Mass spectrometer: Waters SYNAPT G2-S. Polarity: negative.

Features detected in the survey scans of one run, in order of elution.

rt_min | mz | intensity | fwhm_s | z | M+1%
4.55 | 456.988 | 5.8e2 | 16 | - | -
4.55 | 152.895 | 4.7e2 | 86 | - | -
4.63 | 462.975 | 3.3e3 | 29 | - | -
4.63 | 121.029 | 3.1e3 | 34 | - | -
4.63 | 135.045 | 2.6e3 | 37 | - | -
4.63 | 371.134 | 2.4e3 | 32 | - | -
4.63 | 411.013 | 1.6e3 | 29 | - | -
4.63 | 455.189 | 1.5e3 | 29 | - | -
4.63 | 484.956 | 1.4e3 | 29 | - | -
4.63 | 359.020 | 1.4e3 | 29 | - | -
4.63 | 349.085 | 1.4e3 | 25 | - | -
4.63 | 404.995 | 1.2e3 | 29 | - | -
4.63 | 405.213 | 7.5e2 | 34 | - | -
4.63 | 321.740 | 6.6e2 | 24 | - | -
4.63 | 427.009 | 6.5e2 | 29 | - | -
4.63 | 767.146 | 5.7e2 | 37 | - | -
4.69 | 290.106 | 3.1e3 | 17 | - | -
4.69 | 565.113 | 3.0e3 | 17 | - | -
4.69 | 401.145 | 1.8e3 | 24 | - | -
4.69 | 137.097 | 1.5e3 | 20 | - | -
4.69 | 693.035 | 1.4e3 | 25 | - | -
4.69 | 460.962 | 1.4e3 | 20 | - | -
4.69 | 339.199 | 1.4e3 | 90 | - | -
4.69 | 359.000 | 1.3e3 | 29 | - | -
4.69 | 325.044 | 1.2e3 | 25 | - | -
4.69 | 347.134 | 6.2e2 | 32 | - | -
4.69 | 196.885 | 6.0e2 | 87 | - | -
4.77 | 355.140 | 3.3e3 | 17 | - | -
4.77 | 449.109 | 2.3e3 | 24 | - | -
4.77 | 347.207 | 2.1e3 | 37 | - | -
4.77 | 286.166 | 1.8e3 | 29 | - | -
4.77 | 468.951 | 1.3e3 | 34 | - | -
4.77 | 819.138 | 8.6e2 | 29 | - | -
4.77 | 423.075 | 6.4e2 | 20 | - | -
4.77 | 204.979 | 6.2e2 | 20 | - | -
4.77 | 287.186 | 5.9e2 | 32 | - | -
4.77 | 151.887 | 4.8e2 | 42 | - | -
4.83 | 548.022 | 9.0e2 | 16 | - | -
4.83 | 284.032 | 8.9e2 | 24 | - | -
4.83 | 527.102 | 8.2e2 | 16 | - | -
4.83 | 416.989 | 7.2e2 | 34 | - | -
4.83 | 341.109 | 7.2e2 | 36 | - | -
4.83 | 225.056 | 6.7e2 | 46 | - | -
4.83 | 435.129 | 5.5e2 | 32 | - | -
4.83 | 309.870 | 4.9e2 | 53 | - | -
4.91 | 486.181 | 2.6e3 | 16 | - | -
4.91 | 459.224 | 2.6e3 | 16 | - | -
4.91 | 245.048 | 2.6e3 | 46 | - | -
4.91 | 541.029 | 2.5e3 | 112 | - | -
4.91 | 438.972 | 2.4e3 | 37 | - | -
4.91 | 295.156 | 2.1e3 | 24 | - | -
4.91 | 171.102 | 1.5e3 | 29 | - | -
4.91 | 495.223 | 1.5e3 | 24 | - | -
4.91 | 364.143 | 1.4e3 | 12 | - | -
4.91 | 490.933 | 1.2e3 | 37 | - | -
4.91 | 243.880 | 8.0e2 | 57 | - | -
4.91 | 344.154 | 7.6e2 | 17 | - | -
4.91 | 500.940 | 4.0e2 | 24 | - | -
4.91 | 419.228 | 3.6e2 | 32 | - | -
4.97 | 415.189 | 3.1e3 | 20 | - | -
4.97 | 435.223 | 2.9e3 | 16 | - | -
4.97 | 331.116 | 2.7e3 | 24 | - | -
4.97 | 383.076 | 1.5e3 | 29 | - | -
4.97 | 372.148 | 9.6e2 | 53 | - | -
4.97 | 512.916 | 8.4e2 | 29 | - | -
4.97 | 527.031 | 6.9e2 | 66 | - | -
4.97 | 380.822 | 5.2e2 | 32 | - | -
4.97 | 335.149 | 3.7e2 | 25 | - | -
5.03 | 271.116 | 3.4e3 | 12 | - | -
5.03 | 404.176 | 2.2e3 | 25 | - | -
5.03 | 397.095 | 1.9e3 | 20 | - | -
5.03 | 200.129 | 1.1e3 | 34 | - | -
5.03 | 306.137 | 9.9e2 | 20 | - | -
5.03 | 322.843 | 5.0e2 | 65 | - | -
5.03 | 543.083 | 4.1e2 | 37 | - | -
5.11 | 287.150 | 3.4e3 | 17 | - | -
5.11 | 280.119 | 3.0e3 | 20 | - | -
5.11 | 248.900 | 1.5e3 | 69 | - | -
5.11 | 268.037 | 1.3e3 | 49 | - | -
5.11 | 573.127 | 8.2e2 | 57 | - | -
5.11 | 554.105 | 8.2e2 | 74 | - | -
5.11 | 146.961 | 6.7e2 | 58 | - | -
5.11 | 283.118 | 5.1e2 | 32 | - | -
5.11 | 240.042 | 4.4e2 | 24 | - | -
5.11 | 315.826 | 3.6e2 | 24 | - | -
5.17 | 254.917 | 3.2e3 | 42 | - | -
5.17 | 270.135 | 2.8e3 | 53 | - | -
5.17 | 373.150 | 2.1e3 | 22 | - | -
5.17 | 180.912 | 2.0e3 | 115 | - | -
5.17 | 241.883 | 1.1e3 | 115 | - | -
5.17 | 449.140 | 1.1e3 | 32 | - | -
5.17 | 322.904 | 9.4e2 | 82 | - | -
5.17 | 328.861 | 8.5e2 | 70 | - | -
5.17 | 309.132 | 7.6e2 | 20 | - | -
5.17 | 316.887 | 6.1e2 | 20 | - | -
5.17 | 262.870 | 6.1e2 | 54 | - | -
5.17 | 197.893 | 5.3e2 | 66 | - | -
5.17 | 287.092 | 4.4e2 | 29 | - | -
5.17 | 402.805 | 4.0e2 | 32 | - | -
5.25 | 211.097 | 1.8e3 | 37 | - | -
5.25 | 245.859 | 1.3e3 | 115 | - | -
5.25 | 248.961 | 8.8e2 | 61 | - | -
5.25 | 151.923 | 6.5e2 | 79 | - | -
5.25 | 340.045 | 6.2e2 | 25 | - | -
5.25 | 335.112 | 5.9e2 | 20 | - | -
5.25 | 316.948 | 4.8e2 | 53 | - | -
5.25 | 571.038 | 4.0e2 | 41 | - | -
5.31 | 401.145 | 2.9e3 | 17 | - | -
5.31 | 321.092 | 2.6e3 | 15 | - | -
5.31 | 553.102 | 2.4e3 | 66 | - | -
5.31 | 195.913 | 7.5e2 | 70 | - | -
5.31 | 289.885 | 4.4e2 | 29 | - | -
5.31 | 386.979 | 4.2e2 | 24 | - | -
5.31 | 327.109 | 3.8e2 | 29 | - | -
5.31 | 188.925 | 3.3e2 | 24 | - | -
5.39 | 285.066 | 3.5e3 | 41 | - | -
5.39 | 157.123 | 3.0e3 | 17 | - | -
5.39 | 823.316 | 3.0e3 | 15 | - | -
5.39 | 385.150 | 3.0e3 | 25 | - | -
5.39 | 346.036 | 3.0e3 | 25 | - | -
5.39 | 351.993 | 2.9e3 | 20 | 1 | 32
5.39 | 323.021 | 2.4e3 | 25 | - | -
5.39 | 301.039 | 2.3e3 | 20 | - | -
5.39 | 359.012 | 2.2e3 | 20 | - | -
5.39 | 359.071 | 2.1e3 | 24 | - | -
5.39 | 535.053 | 1.5e3 | 103 | - | -
5.39 | 461.110 | 1.4e3 | 20 | - | -
5.39 | 433.014 | 1.2e3 | 20 | - | -
5.39 | 575.084 | 1.0e3 | 41 | - | -
5.39 | 300.091 | 9.6e2 | 49 | - | -
5.39 | 506.959 | 8.2e2 | 24 | - | -
5.39 | 381.002 | 7.5e2 | 20 | - | -
5.39 | 400.142 | 7.1e2 | 25 | - | -
5.39 | 114.934 | 6.7e2 | 74 | - | -
5.39 | 313.108 | 4.7e2 | 32 | - | -
5.45 | 359.171 | 3.0e3 | 20 | - | -
5.45 | 455.153 | 3.0e3 | 20 | - | -
5.45 | 463.163 | 2.7e3 | 17 | - | -
5.45 | 462.994 | 9.8e2 | 20 | - | -
5.45 | 191.021 | 8.0e2 | 41 | - | -
5.45 | 194.906 | 7.4e2 | 53 | - | -
5.45 | 477.143 | 6.5e2 | 29 | - | -
5.45 | 284.035 | 6.2e2 | 29 | - | -
5.45 | 242.943 | 4.7e2 | 66 | - | -
5.45 | 308.151 | 4.1e2 | 32 | - | -
5.51 | 174.956 | 3.1e3 | 87 | - | -
5.51 | 463.255 | 2.6e3 | 29 | - | -
5.51 | 575.271 | 2.0e3 | 17 | - | -
5.51 | 301.147 | 1.8e3 | 45 | - | -
5.51 | 339.143 | 1.4e3 | 12 | - | -
5.51 | 239.903 | 1.2e3 | 94 | - | -
5.51 | 272.158 | 7.7e2 | 20 | - | -
5.51 | 235.926 | 5.8e2 | 78 | - | -
5.51 | 391.103 | 5.0e2 | 20 | - | -
5.59 | 318.138 | 2.5e3 | 22 | - | -
5.59 | 347.186 | 8.7e2 | 32 | - | -
5.59 | 542.033 | 6.7e2 | 108 | - | -
5.65 | 287.187 | 3.1e3 | 38 | - | -
5.65 | 459.187 | 2.0e3 | 29 | - | -
5.65 | 403.161 | 1.9e3 | 22 | - | -
5.65 | 333.156 | 1.4e3 | 29 | - | -
5.65 | 425.144 | 8.8e2 | 49 | - | -
5.65 | 261.113 | 7.5e2 | 38 | - | -
5.73 | 199.097 | 2.6e3 | 17 | - | -
5.73 | 145.931 | 1.5e3 | 116 | - | -
5.73 | 213.023 | 1.1e3 | 37 | - | -
5.73 | 101.941 | 9.6e2 | 36 | - | -
5.73 | 243.034 | 9.3e2 | 41 | - | -
5.79 | 497.070 | 3.5e3 | 33 | - | -
5.79 | 299.056 | 3.4e3 | 21 | - | -
5.79 | 397.187 | 3.0e3 | 17 | - | -
5.79 | 345.156 | 2.5e3 | 33 | - | -
5.79 | 283.155 | 2.3e3 | 88 | - | -
5.79 | 363.203 | 2.1e3 | 34 | - | -
5.79 | 332.154 | 1.4e3 | 21 | - | -
5.79 | 130.966 | 1.0e3 | 99 | - | -
5.79 | 378.011 | 8.2e2 | 22 | - | -
5.79 | 365.161 | 8.1e2 | 38 | - | -
5.79 | 471.184 | 6.1e2 | 22 | - | -
5.87 | 359.171 | 3.2e3 | 21 | - | -
5.87 | 268.156 | 3.0e3 | 38 | - | -
5.87 | 313.071 | 2.6e3 | 16 | - | -
5.87 | 403.197 | 2.6e3 | 24 | - | -
5.87 | 267.160 | 2.6e3 | 33 | - | -
5.87 | 282.136 | 2.5e3 | 54 | - | -
5.87 | 428.136 | 1.3e3 | 54 | - | -
5.87 | 283.025 | 9.5e2 | 17 | - | -
5.87 | 415.161 | 8.1e2 | 41 | - | -
5.87 | 321.133 | 6.6e2 | 21 | - | -
5.87 | 187.007 | 5.6e2 | 61 | - | -
5.93 | 409.187 | 3.4e3 | 24 | - | -
5.93 | 279.124 | 2.6e3 | 34 | - | -
5.93 | 405.213 | 2.1e3 | 71 | - | -
5.93 | 167.108 | 1.1e3 | 45 | - | -
5.93 | 311.168 | 1.0e3 | 262 | - | -
5.93 | 367.141 | 8.2e2 | 21 | - | -
5.93 | 325.129 | 7.0e2 | 82 | - | -
5.99 | 343.212 | 3.1e3 | 59 | - | -
5.99 | 377.183 | 2.0e3 | 12 | - | -
5.99 | 343.177 | 1.6e3 | 12 | - | -
5.99 | 376.144 | 1.2e3 | 26 | - | -
5.99 | 383.207 | 1.2e3 | 79 | - | -
5.99 | 473.201 | 7.8e2 | 21 | - | -
5.99 | 369.191 | 6.0e2 | 26 | - | -
6.08 | 275.005 | 2.7e3 | 14 | - | -
6.08 | 361.187 | 2.3e3 | 45 | - | -
6.08 | 241.145 | 1.8e3 | 54 | - | -
6.08 | 329.124 | 1.8e3 | 17 | - | -
6.08 | 262.112 | 1.3e3 | 21 | - | -
6.08 | 499.179 | 1.2e3 | 42 | - | -
6.08 | 447.222 | 1.2e3 | 59 | - | -
6.08 | 531.152 | 5.8e2 | 53 | - | -
6.14 | 353.034 | 3.2e3 | 17 | - | -
6.14 | 487.181 | 2.4e3 | 17 | - | -
6.14 | 439.197 | 1.7e3 | 38 | - | -
6.14 | 435.165 | 1.4e3 | 34 | - | -
6.22 | 661.307 | 9.1e2 | 33 | - | -
6.28 | 690.310 | 3.0e3 | 25 | 2 | 77
6.28 | 469.170 | 2.5e3 | 52 | - | -
6.28 | 299.186 | 2.1e3 | 63 | - | -
6.28 | 407.135 | 1.7e3 | 21 | - | -
6.28 | 412.205 | 1.7e3 | 93 | - | -
6.28 | 499.217 | 1.2e3 | 38 | - | -
6.36 | 303.164 | 2.7e3 | 42 | - | -
6.36 | 257.176 | 2.5e3 | 38 | - | -
6.36 | 349.166 | 2.3e3 | 38 | - | -
6.36 | 301.202 | 2.1e3 | 25 | - | -
6.36 | 489.269 | 1.6e3 | 21 | - | -
6.36 | 395.171 | 1.2e3 | 59 | - | -
6.42 | 407.171 | 3.4e3 | 16 | - | -
6.42 | 392.211 | 3.2e3 | 17 | - | -
6.42 | 269.139 | 3.1e3 | 76 | - | -
6.42 | 229.144 | 3.1e3 | 54 | - | -
6.42 | 433.207 | 3.1e3 | 25 | - | -
6.42 | 378.157 | 2.8e3 | 25 | - | -
6.42 | 310.166 | 2.3e3 | 26 | - | -
6.42 | 588.212 | 2.0e3 | 25 | - | -
6.42 | 285.039 | 2.0e3 | 25 | - | -
6.42 | 453.175 | 1.9e3 | 62 | - | -
6.42 | 423.166 | 1.8e3 | 62 | - | -
6.42 | 421.190 | 1.5e3 | 21 | - | -
6.42 | 485.238 | 1.2e3 | 26 | - | -
6.42 | 337.129 | 1.2e3 | 29 | - | -
6.42 | 409.222 | 1.0e3 | 16 | - | -
6.42 | 418.217 | 9.6e2 | 59 | - | -
6.42 | 293.104 | 8.0e2 | 21 | - | -
6.48 | 309.134 | 3.4e3 | 33 | - | -
6.48 | 367.176 | 2.9e3 | 29 | - | -
6.48 | 320.154 | 1.8e3 | 38 | - | -
6.48 | 451.159 | 1.5e3 | 67 | - | -
6.48 | 493.169 | 1.4e3 | 29 | - | -
6.48 | 292.154 | 1.2e3 | 17 | - | -
6.48 | 527.247 | 1.0e3 | 26 | - | -
6.48 | 487.254 | 9.5e2 | 76 | - | -
6.48 | 510.240 | 9.5e2 | 55 | - | -
6.48 | 505.263 | 7.8e2 | 26 | - | -
6.48 | 405.156 | 6.9e2 | 50 | - | -
6.57 | 249.112 | 3.2e3 | 26 | - | -
6.57 | 413.181 | 3.1e3 | 50 | 1 | 43
6.57 | 433.244 | 3.0e3 | 21 | - | -
6.57 | 313.165 | 2.9e3 | 26 | - | -
6.57 | 704.309 | 2.8e3 | 16 | - | -
6.57 | 418.225 | 2.4e3 | 37 | - | -
6.57 | 315.181 | 2.4e3 | 26 | - | -
6.57 | 384.174 | 2.4e3 | 59 | - | -
6.57 | 373.186 | 2.4e3 | 29 | - | -
6.57 | 349.201 | 2.3e3 | 29 | - | -
6.57 | 391.196 | 2.2e3 | 16 | - | -
6.57 | 225.113 | 2.0e3 | 33 | - | -
6.57 | 491.285 | 1.7e3 | 21 | - | -
6.57 | 281.175 | 1.6e3 | 33 | - | -
6.57 | 367.139 | 1.5e3 | 21 | - | -
6.57 | 341.197 | 1.4e3 | 96 | - | -
6.57 | 181.123 | 1.4e3 | 29 | - | -
6.57 | 509.236 | 1.4e3 | 50 | - | -
6.57 | 237.150 | 1.2e3 | 43 | - | -
6.57 | 511.217 | 1.0e3 | 21 | - | -
6.57 | 479.191 | 1.0e3 | 59 | - | -
6.57 | 375.162 | 9.6e2 | 46 | - | -
6.57 | 343.048 | 8.8e2 | 21 | - | -
6.63 | 403.196 | 3.0e3 | 29 | - | -
6.63 | 386.164 | 3.0e3 | 24 | - | -
6.63 | 311.150 | 2.7e3 | 14 | - | -
6.63 | 275.095 | 2.2e3 | 37 | - | -
6.63 | 308.151 | 2.2e3 | 41 | - | -
6.63 | 183.139 | 1.9e3 | 21 | - | -
6.63 | 483.223 | 1.3e3 | 41 | - | -
6.63 | 280.117 | 1.2e3 | 29 | - | -
6.63 | 331.118 | 1.2e3 | 50 | - | -
6.63 | 549.229 | 1.0e3 | 38 | - | -
6.71 | 323.152 | 2.9e3 | 22 | - | -
6.71 | 362.146 | 2.8e3 | 72 | - | -
6.71 | 451.197 | 2.7e3 | 24 | - | -
6.71 | 367.212 | 2.5e3 | 38 | - | -
6.71 | 555.045 | 1.5e3 | 54 | - | -
6.71 | 423.202 | 1.3e3 | 38 | - | -
6.71 | 236.095 | 1.2e3 | 26 | - | -
6.71 | 471.221 | 1.2e3 | 41 | - | -
6.71 | 447.165 | 1.0e3 | 50 | - | -
6.71 | 499.175 | 7.8e2 | 71 | - | -
6.71 | 329.196 | 6.3e2 | 37 | - | -
6.77 | 425.218 | 3.1e3 | 24 | - | -
6.77 | 379.143 | 2.6e3 | 29 | - | -
6.77 | 239.129 | 2.4e3 | 21 | - | -
6.77 | 282.173 | 2.1e3 | 26 | - | -
6.77 | 467.228 | 2.0e3 | 24 | - | -
6.77 | 248.130 | 1.9e3 | 26 | - | -
6.77 | 377.159 | 1.9e3 | 12 | - | -
6.77 | 463.198 | 1.6e3 | 29 | - | -
6.77 | 427.233 | 1.5e3 | 58 | - | -
6.77 | 323.186 | 1.4e3 | 58 | - | -
6.77 | 353.123 | 1.3e3 | 38 | - | -
6.77 | 339.182 | 1.0e3 | 50 | - | -
6.77 | 393.228 | 8.0e2 | 50 | - | -
6.85 | 345.155 | 3.4e3 | 29 | - | -
6.85 | 300.126 | 3.1e3 | 16 | - | -
6.85 | 793.401 | 2.3e3 | 12 | - | -
6.85 | 439.196 | 2.2e3 | 24 | - | -
6.85 | 495.223 | 1.7e3 | 24 | - | -
6.85 | 313.062 | 1.7e3 | 26 | - | -
6.85 | 357.151 | 1.4e3 | 21 | - | -
6.85 | 358.167 | 1.2e3 | 34 | - | -
6.85 | 345.172 | 8.6e2 | 25 | - | -
6.91 | 313.110 | 3.4e3 | 21 | - | -
6.91 | 237.113 | 3.4e3 | 24 | - | -
6.91 | 276.126 | 3.3e3 | 21 | - | -
6.91 | 421.245 | 2.2e3 | 21 | - | -
6.91 | 296.186 | 1.8e3 | 16 | - | -
6.91 | 443.228 | 1.8e3 | 54 | - | -
6.91 | 529.066 | 1.4e3 | 65 | 1 | 43
6.91 | 297.117 | 1.4e3 | 12 | - | -
6.91 | 368.154 | 1.3e3 | 42 | - | -
6.91 | 369.228 | 1.2e3 | 58 | - | -
6.91 | 337.166 | 9.5e2 | 51 | - | -
6.91 | 296.617 | 7.3e2 | 29 | - | -
6.91 | 280.974 | 7.2e2 | 95 | - | -
6.91 | 173.998 | 6.1e2 | 58 | - | -
6.91 | 321.170 | 5.2e2 | 45 | - | -
6.97 | 391.188 | 2.8e3 | 16 | - | -
6.97 | 465.215 | 2.1e3 | 46 | - | -
6.97 | 348.184 | 1.8e3 | 29 | - | -
6.97 | 211.134 | 1.5e3 | 45 | - | -
6.97 | 249.149 | 1.1e3 | 33 | - | -
6.97 | 215.001 | 6.4e2 | 41 | - | -
7.05 | 449.220 | 2.4e3 | 17 | - | -
7.05 | 279.160 | 2.2e3 | 21 | - | -
7.05 | 393.155 | 2.2e3 | 24 | - | -
7.05 | 251.166 | 1.9e3 | 16 | - | -
7.05 | 130.966 | 1.2e3 | 83 | - | -
7.05 | 254.917 | 8.9e2 | 71 | - | -
7.05 | 291.124 | 8.5e2 | 46 | - | -
7.05 | 249.083 | 7.5e2 | 54 | - | -
7.05 | 347.187 | 7.3e2 | 24 | - | -
7.11 | 401.178 | 2.8e3 | 22 | - | -
7.11 | 302.144 | 2.5e3 | 21 | - | -
7.11 | 325.202 | 2.2e3 | 70 | - | -
7.11 | 431.169 | 2.0e3 | 29 | - | -
7.11 | 348.188 | 1.7e3 | 17 | - | -
7.11 | 317.106 | 1.0e3 | 25 | - | -
7.11 | 539.049 | 7.6e2 | 69 | - | -
7.19 | 429.156 | 1.3e3 | 25 | - | -
7.19 | 214.965 | 6.8e2 | 29 | - | -
7.25 | 375.180 | 3.0e3 | 17 | - | -
7.25 | 258.992 | 2.6e3 | 119 | - | -
7.25 | 174.956 | 2.3e3 | 107 | - | -
7.25 | 379.013 | 2.2e3 | 17 | - | -
7.25 | 289.182 | 2.1e3 | 13 | - | -
7.25 | 232.976 | 1.4e3 | 116 | - | -
7.25 | 437.221 | 9.8e2 | 32 | - | -
7.25 | 253.050 | 9.7e2 | 41 | - | -
7.25 | 313.202 | 8.2e2 | 33 | - | -
7.25 | 411.978 | 7.1e2 | 70 | - | -
7.25 | 317.139 | 6.0e2 | 41 | - | -
7.25 | 209.155 | 5.7e2 | 46 | - | -
7.25 | 401.159 | 5.0e2 | 24 | - | -
7.33 | 303.126 | 3.1e3 | 25 | - | -
7.33 | 305.141 | 2.8e3 | 24 | - | -
7.33 | 377.234 | 2.5e3 | 17 | - | -
7.33 | 233.118 | 2.5e3 | 20 | - | -
7.33 | 361.165 | 2.3e3 | 24 | - | -
7.33 | 353.233 | 1.8e3 | 29 | 1 | 26
7.33 | 209.118 | 1.4e3 | 24 | - | -
7.33 | 326.142 | 1.2e3 | 34 | - | -
7.33 | 321.133 | 1.1e3 | 67 | - | -
7.33 | 265.108 | 1.0e3 | 25 | - | -
7.33 | 285.208 | 8.5e2 | 25 | - | -
7.33 | 515.020 | 5.6e2 | 20 | - | -
7.33 | 378.010 | 5.1e2 | 61 | - | -
7.33 | 331.192 | 4.5e2 | 29 | - | -
7.33 | 199.007 | 4.3e2 | 69 | - | -
7.39 | 268.038 | 2.8e3 | 20 | - | -
7.39 | 252.161 | 2.7e3 | 17 | - | -
7.39 | 369.192 | 2.3e3 | 12 | - | -
7.39 | 724.262 | 1.9e3 | 20 | - | -
7.39 | 370.169 | 1.6e3 | 29 | - | -
7.39 | 371.128 | 1.6e3 | 34 | - | -
7.39 | 257.007 | 8.7e2 | 25 | - | -
7.39 | 207.139 | 7.8e2 | 29 | - | -
7.39 | 200.997 | 6.4e2 | 49 | - | -
7.45 | 359.166 | 2.1e3 | 29 | - | -
